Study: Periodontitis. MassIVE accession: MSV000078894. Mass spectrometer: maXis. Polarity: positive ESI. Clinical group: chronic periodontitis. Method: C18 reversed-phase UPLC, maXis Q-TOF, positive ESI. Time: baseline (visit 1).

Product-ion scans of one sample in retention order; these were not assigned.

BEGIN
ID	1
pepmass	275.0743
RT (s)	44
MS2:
134.941 = 164
152.952 = 120
159.027 = 129
180.948 = 157
198.931 = 498
216.942 = 437
217.941 = 145
234.951 = 1000
235.952 = 169
252.963 = 170
END

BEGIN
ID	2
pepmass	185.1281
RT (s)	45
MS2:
97.958 = 295
106.963 = 296
124.974 = 265
133.978 = 1000
134.943 = 226
142.984 = 883
156.973 = 311
163.964 = 263
172.967 = 303
174.984 = 192
END

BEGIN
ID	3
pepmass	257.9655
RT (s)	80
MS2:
133.978 = 184
158.929 = 223
172.969 = 169
198.930 = 417
214.917 = 168
216.939 = 445
230.929 = 184
234.949 = 1000
252.955 = 365
257.966 = 242
END

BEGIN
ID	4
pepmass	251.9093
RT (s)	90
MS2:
172.965 = 79
195.908 = 58
198.930 = 213
199.933 = 72
216.941 = 360
217.937 = 83
230.928 = 60
234.951 = 1000
235.952 = 200
236.952 = 63
END

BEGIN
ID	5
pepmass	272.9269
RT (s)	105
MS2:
194.904 = 177
198.930 = 223
212.920 = 129
214.916 = 156
216.942 = 283
222.921 = 151
232.923 = 187
234.953 = 1000
239.933 = 135
260.912 = 116
END

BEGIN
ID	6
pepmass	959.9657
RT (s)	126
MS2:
699.765 = 92
704.333 = 80
710.278 = 83
783.669 = 83
795.482 = 94
832.449 = 85
849.594 = 75
894.570 = 89
959.964 = 1000
END

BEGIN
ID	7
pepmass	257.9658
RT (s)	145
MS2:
158.927 = 157
180.922 = 153
198.931 = 312
216.938 = 342
232.926 = 185
234.950 = 1000
236.950 = 165
239.929 = 144
248.938 = 137
252.960 = 229
END

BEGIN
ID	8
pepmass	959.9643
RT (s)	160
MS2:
765.252 = 75
794.646 = 55
875.915 = 81
922.479 = 84
959.969 = 1000
END

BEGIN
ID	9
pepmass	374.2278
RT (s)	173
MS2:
148.060 = 158
199.179 = 359
227.174 = 208
261.140 = 152
318.865 = 200
336.872 = 496
338.881 = 148
354.887 = 1000
356.883 = 250
374.231 = 148
END

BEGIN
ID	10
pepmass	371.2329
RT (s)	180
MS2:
129.101 = 218
148.059 = 116
180.945 = 107
215.139 = 284
227.181 = 107
318.861 = 151
336.875 = 277
346.872 = 115
354.884 = 1000
355.881 = 204
END

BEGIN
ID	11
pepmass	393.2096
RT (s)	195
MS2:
116.075 = 141
136.074 = 140
234.113 = 229
277.151 = 119
358.875 = 116
359.164 = 253
368.088 = 124
372.890 = 157
377.901 = 238
393.211 = 1000
END

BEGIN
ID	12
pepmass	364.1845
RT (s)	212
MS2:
110.067 = 118
152.951 = 120
213.938 = 128
300.887 = 150
302.860 = 120
323.864 = 106
330.392 = 123
330.892 = 120
362.165 = 250
364.184 = 1000
END

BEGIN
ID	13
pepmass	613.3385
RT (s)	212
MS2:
281.943 = 87
386.180 = 132
394.024 = 85
414.753 = 79
452.304 = 84
479.437 = 109
504.923 = 81
525.314 = 81
604.761 = 88
613.339 = 1000
END

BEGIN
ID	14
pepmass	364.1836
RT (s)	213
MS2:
120.080 = 87
173.130 = 208
201.121 = 164
248.941 = 122
251.103 = 113
272.893 = 91
321.381 = 110
329.893 = 135
362.169 = 168
364.184 = 1000
END

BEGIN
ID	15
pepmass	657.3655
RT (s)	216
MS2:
171.113 = 102
215.140 = 90
276.867 = 77
440.118 = 70
477.723 = 71
483.001 = 78
525.773 = 82
552.507 = 83
620.744 = 70
657.364 = 1000
END

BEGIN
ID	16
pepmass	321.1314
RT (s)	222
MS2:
184.049 = 69
189.968 = 70
205.916 = 59
222.892 = 52
245.875 = 54
260.914 = 62
263.078 = 78
269.914 = 71
290.897 = 90
321.131 = 1000
END

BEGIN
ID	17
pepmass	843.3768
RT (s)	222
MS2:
120.085 = 146
159.092 = 225
578.009 = 112
797.255 = 109
797.357 = 107
815.337 = 107
832.624 = 133
833.365 = 109
840.775 = 107
843.372 = 1000
END

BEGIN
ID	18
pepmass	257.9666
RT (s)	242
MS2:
198.927 = 259
200.921 = 138
212.912 = 167
214.916 = 201
216.940 = 396
230.929 = 179
232.929 = 157
234.949 = 1000
235.947 = 142
252.951 = 176
END

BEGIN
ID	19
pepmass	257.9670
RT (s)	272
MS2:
124.971 = 84
140.916 = 95
194.906 = 181
198.927 = 368
216.937 = 337
230.929 = 107
234.949 = 1000
236.941 = 143
252.952 = 313
254.951 = 116
END

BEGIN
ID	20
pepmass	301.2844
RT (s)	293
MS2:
109.103 = 70
155.097 = 71
212.918 = 122
237.892 = 70
240.233 = 1000
241.236 = 130
248.943 = 89
267.937 = 77
269.923 = 109
301.281 = 424
END

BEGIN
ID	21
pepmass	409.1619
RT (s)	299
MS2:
214.925 = 124
272.924 = 96
282.910 = 105
327.891 = 127
332.863 = 100
359.245 = 191
359.873 = 135
362.836 = 104
368.883 = 115
409.161 = 1000
END

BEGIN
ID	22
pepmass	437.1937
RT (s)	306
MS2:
314.853 = 144
332.866 = 200
342.848 = 167
350.874 = 95
360.862 = 238
362.855 = 105
368.881 = 94
378.871 = 261
380.867 = 100
437.193 = 1000
END

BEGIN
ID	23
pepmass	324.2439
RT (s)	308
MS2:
175.121 = 309
200.888 = 64
267.917 = 72
280.181 = 165
281.178 = 83
290.898 = 109
302.902 = 108
306.906 = 59
320.031 = 60
324.243 = 1000
END

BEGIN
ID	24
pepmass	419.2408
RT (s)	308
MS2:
109.105 = 78
326.923 = 85
344.336 = 82
350.872 = 123
351.867 = 95
358.890 = 83
368.886 = 98
386.336 = 82
394.178 = 87
419.242 = 1000
END

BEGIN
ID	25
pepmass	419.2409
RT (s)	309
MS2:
272.884 = 84
313.210 = 112
320.891 = 89
329.907 = 76
344.903 = 93
368.168 = 75
368.885 = 79
380.850 = 90
397.374 = 76
419.241 = 1000
END

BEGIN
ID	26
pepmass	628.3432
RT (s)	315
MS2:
133.084 = 86
248.156 = 60
262.921 = 59
330.384 = 60
341.798 = 60
488.800 = 71
490.129 = 67
532.805 = 66
618.833 = 61
628.343 = 1000
END

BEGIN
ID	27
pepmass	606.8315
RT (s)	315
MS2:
176.141 = 80
332.890 = 80
492.804 = 62
503.350 = 81
505.780 = 81
549.780 = 87
566.771 = 70
584.813 = 85
603.320 = 64
606.830 = 1000
END

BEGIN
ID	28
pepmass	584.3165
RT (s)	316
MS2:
146.095 = 89
360.179 = 76
368.897 = 105
428.448 = 77
434.358 = 83
446.858 = 157
527.156 = 90
545.754 = 77
576.871 = 83
584.314 = 1000
END

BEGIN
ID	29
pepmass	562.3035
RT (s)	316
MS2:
155.112 = 82
439.525 = 95
446.867 = 135
455.940 = 83
474.798 = 84
504.777 = 90
506.805 = 86
538.247 = 109
559.285 = 105
562.304 = 1000
END

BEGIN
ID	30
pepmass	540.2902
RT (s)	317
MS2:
320.864 = 112
368.883 = 192
392.834 = 161
410.843 = 165
428.854 = 407
446.864 = 314
464.880 = 242
498.492 = 302
537.279 = 201
540.291 = 1000
END
